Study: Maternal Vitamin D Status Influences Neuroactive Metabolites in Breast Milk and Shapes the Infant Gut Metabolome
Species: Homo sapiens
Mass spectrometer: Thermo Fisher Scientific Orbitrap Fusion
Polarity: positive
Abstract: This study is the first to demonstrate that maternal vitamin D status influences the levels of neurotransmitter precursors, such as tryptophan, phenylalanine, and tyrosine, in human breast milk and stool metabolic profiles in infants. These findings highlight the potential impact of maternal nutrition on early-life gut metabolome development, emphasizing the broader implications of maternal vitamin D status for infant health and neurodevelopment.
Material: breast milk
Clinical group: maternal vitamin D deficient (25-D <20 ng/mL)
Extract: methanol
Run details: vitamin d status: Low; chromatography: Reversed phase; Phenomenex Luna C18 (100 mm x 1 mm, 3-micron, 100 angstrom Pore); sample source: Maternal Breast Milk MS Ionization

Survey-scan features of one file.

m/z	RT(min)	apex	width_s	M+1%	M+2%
188.000	22.58	1.6e4	9	-	-
423.784	22.59	2.6e4	9	-	-
454.292	22.59	2.5e4	11	-	-
304.179	22.59	1.2e4	7	38	-
257.211	22.60	7.1e4	9	16	-
190.001	22.60	3.0e4	10	-	-
207.603	22.60	1.8e4	12	-	-
374.138	22.60	1.8e4	9	-	-
367.118	22.60	1.6e4	12	-	-
371.369	22.60	1.6e4	9	-	-
203.143	22.60	1.3e4	27	-	-
424.781	22.60	1.2e4	10	54	-
369.160	22.61	5.9e4	10	17	-
303.181	22.61	4.1e4	7	29	-
275.222	22.61	3.4e4	9	-	-
183.174	22.61	2.3e4	11	-	-
404.268	22.61	1.3e4	13	-	-
208.099	22.61	4.0e4	11	-	-
371.227	22.61	2.0e4	5	-	-
403.772	22.61	1.7e4	10	-	-
496.339	22.62	4.6e4	11	-	-
424.285	22.62	1.2e4	11	-	-
371.266	22.65	2.4e4	7	-	-
371.355	22.65	1.3e4	6	-	-
233.154	22.66	7.3e4	11	18	-
187.960	22.66	1.2e4	23	-	-
295.227	22.67	2.5e4	15	23	-
221.117	22.67	2.2e4	11	-	-
277.180	22.67	1.8e4	12	-	-
497.343	22.67	1.3e4	10	-	-
372.302	22.67	2.2e4	13	-	-
371.364	22.69	2.3e4	5	-	-
371.344	22.71	1.8e4	7	-	-
215.143	22.72	1.4e4	17	-	-
327.078	22.74	3.6e4	16	19	-
111.522	22.75	3.2e4	78	-	-
402.955	22.75	1.4e4	14	-	-
287.200	22.75	1.3e4	13	-	-
321.242	22.75	1.2e4	11	-	-
371.403	22.76	1.5e4	9	-	-
